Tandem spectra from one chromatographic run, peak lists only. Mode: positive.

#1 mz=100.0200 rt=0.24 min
  mz=56.9652; intensity=71
  mz=58.9537; intensity=59
  mz=58.9982; intensity=1000
  mz=59.9990; intensity=45
  mz=69.0338; intensity=59
  mz=71.9521; intensity=36
  mz=72.0446; intensity=48
  mz=77.0085; intensity=788
  mz=78.0092; intensity=37
  mz=82.0138; intensity=990
  mz=82.0650; intensity=35
  mz=83.0144; intensity=39
  mz=84.0807; intensity=39
  mz=95.0188; intensity=151

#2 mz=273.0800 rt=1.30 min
  mz=50.0494; intensity=372
  mz=69.9552; intensity=382
  mz=70.0653; intensity=1000
  mz=72.0810; intensity=592
  mz=84.0809; intensity=917
  mz=86.0965; intensity=506
  mz=97.0277; intensity=456
  mz=101.0599; intensity=468
  mz=136.9686; intensity=565

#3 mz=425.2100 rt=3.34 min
  mz=51.0192; intensity=45
  mz=70.0654; intensity=82
  mz=72.0810; intensity=69
  mz=81.0701; intensity=66
  mz=84.0807; intensity=135
  mz=86.0965; intensity=120
  mz=110.0714; intensity=55
  mz=120.0802; intensity=73
  mz=425.2119; intensity=1000

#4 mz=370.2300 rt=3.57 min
  mz=70.0654; intensity=14
  mz=81.0700; intensity=12
  mz=84.0808; intensity=13
  mz=93.0698; intensity=15
  mz=95.0857; intensity=12
  mz=107.0854; intensity=18
  mz=145.1017; intensity=13
  mz=283.1530; intensity=12
  mz=351.2133; intensity=16
  mz=352.2138; intensity=11
  mz=353.2444; intensity=19
  mz=370.2274; intensity=1000

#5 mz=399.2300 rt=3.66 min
  mz=52.9232; intensity=15
  mz=77.9111; intensity=14
  mz=81.0700; intensity=21
  mz=83.0856; intensity=18
  mz=84.0811; intensity=31
  mz=86.0968; intensity=18
  mz=91.0546; intensity=16
  mz=93.0709; intensity=18
  mz=95.0857; intensity=24
  mz=206.1543; intensity=18
  mz=216.8608; intensity=18
  mz=320.2216; intensity=31
  mz=330.7884; intensity=20
  mz=337.2712; intensity=27
  mz=381.2627; intensity=36
  mz=399.2360; intensity=1000

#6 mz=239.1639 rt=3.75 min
  mz=67.0545; intensity=106
  mz=71.0858; intensity=143
  mz=93.0697; intensity=72
  mz=95.0854; intensity=184
  mz=97.0648; intensity=560
  mz=99.0803; intensity=109
  mz=105.0698; intensity=127
  mz=109.1013; intensity=140
  mz=113.0595; intensity=401
  mz=119.0856; intensity=144
  mz=123.0799; intensity=91
  mz=125.0597; intensity=342
  mz=127.1117; intensity=253
  mz=133.1015; intensity=114
  mz=137.0965; intensity=140
  mz=161.1322; intensity=147
  mz=179.1431; intensity=115
  mz=193.1585; intensity=1000
  mz=197.1539; intensity=148
  mz=203.1429; intensity=130
  mz=221.1535; intensity=860
  mz=239.1619; intensity=808

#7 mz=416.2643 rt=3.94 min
  mz=62.0604; intensity=74
  mz=71.0858; intensity=71
  mz=81.0699; intensity=105
  mz=84.0807; intensity=72
  mz=95.0853; intensity=89
  mz=97.1013; intensity=87
  mz=107.0851; intensity=123
  mz=119.0854; intensity=67
  mz=130.0498; intensity=103
  mz=133.1010; intensity=65
  mz=138.0910; intensity=105
  mz=145.1010; intensity=64
  mz=159.1171; intensity=65
  mz=174.1485; intensity=179
  mz=182.1539; intensity=261
  mz=213.1630; intensity=76
  mz=334.2408; intensity=73
  mz=336.2553; intensity=71
  mz=380.2414; intensity=197
  mz=398.2534; intensity=1000
  mz=398.3031; intensity=167
  mz=416.2680; intensity=569

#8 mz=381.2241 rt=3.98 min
  mz=59.0496; intensity=63
  mz=72.0811; intensity=51
  mz=81.0702; intensity=51
  mz=81.0865; intensity=46
  mz=84.0805; intensity=60
  mz=93.0699; intensity=60
  mz=107.0853; intensity=64
  mz=109.0651; intensity=40
  mz=144.9693; intensity=44
  mz=222.0403; intensity=50
  mz=247.8873; intensity=39
  mz=302.8810; intensity=43
  mz=363.1776; intensity=80
  mz=381.2250; intensity=1000

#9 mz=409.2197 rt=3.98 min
  mz=55.0853; intensity=60
  mz=69.0056; intensity=59
  mz=84.0807; intensity=110
  mz=93.0696; intensity=108
  mz=95.0853; intensity=121
  mz=107.0857; intensity=106
  mz=109.0647; intensity=70
  mz=109.1009; intensity=83
  mz=119.0852; intensity=80
  mz=128.0708; intensity=76
  mz=131.0854; intensity=79
  mz=133.1006; intensity=117
  mz=145.1015; intensity=99
  mz=149.0971; intensity=64
  mz=157.1021; intensity=80
  mz=159.1174; intensity=91
  mz=185.1323; intensity=78
  mz=187.1477; intensity=96
  mz=207.1380; intensity=76
  mz=327.8505; intensity=72
  mz=391.2157; intensity=74
  mz=409.2192; intensity=1000

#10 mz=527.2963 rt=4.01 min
  mz=56.9410; intensity=36
  mz=84.0810; intensity=60
  mz=86.9654; intensity=46
  mz=97.9736; intensity=40
  mz=110.0714; intensity=47
  mz=143.9271; intensity=44
  mz=363.7286; intensity=51
  mz=527.2975; intensity=1000

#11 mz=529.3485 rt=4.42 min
  mz=70.0657; intensity=61
  mz=181.1004; intensity=44
  mz=236.1478; intensity=56
  mz=529.3505; intensity=1000

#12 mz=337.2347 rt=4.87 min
  mz=53.0182; intensity=362
  mz=63.0784; intensity=373
  mz=67.9372; intensity=356
  mz=68.9301; intensity=413
  mz=69.0702; intensity=412
  mz=78.9964; intensity=378
  mz=81.0699; intensity=475
  mz=95.0854; intensity=521
  mz=107.0853; intensity=636
  mz=109.1016; intensity=463
  mz=121.1011; intensity=674
  mz=123.8972; intensity=398
  mz=138.1671; intensity=432
  mz=143.0856; intensity=432
  mz=210.2085; intensity=416
  mz=239.8098; intensity=511
  mz=241.1599; intensity=382
  mz=319.1884; intensity=1000

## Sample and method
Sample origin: Mus musculus
Instrument: Q Exactive
Study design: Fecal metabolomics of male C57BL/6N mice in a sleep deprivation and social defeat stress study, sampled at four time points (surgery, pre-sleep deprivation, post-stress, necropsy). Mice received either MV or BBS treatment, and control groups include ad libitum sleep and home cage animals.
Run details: extract: methanol-water (1:1); material: stool; treatment: MV; strain: C57BL/6N; method: C18 reverse phase, positive mode, Q Exactive; time: post stress; sleep: sleep deprivation; latitude and longitude as deposited: 42.06 N, 87.67 W
Study: ONR Primary - Stool
Keywords: sleep, GNPS, ONR, Stool, Metabolomics
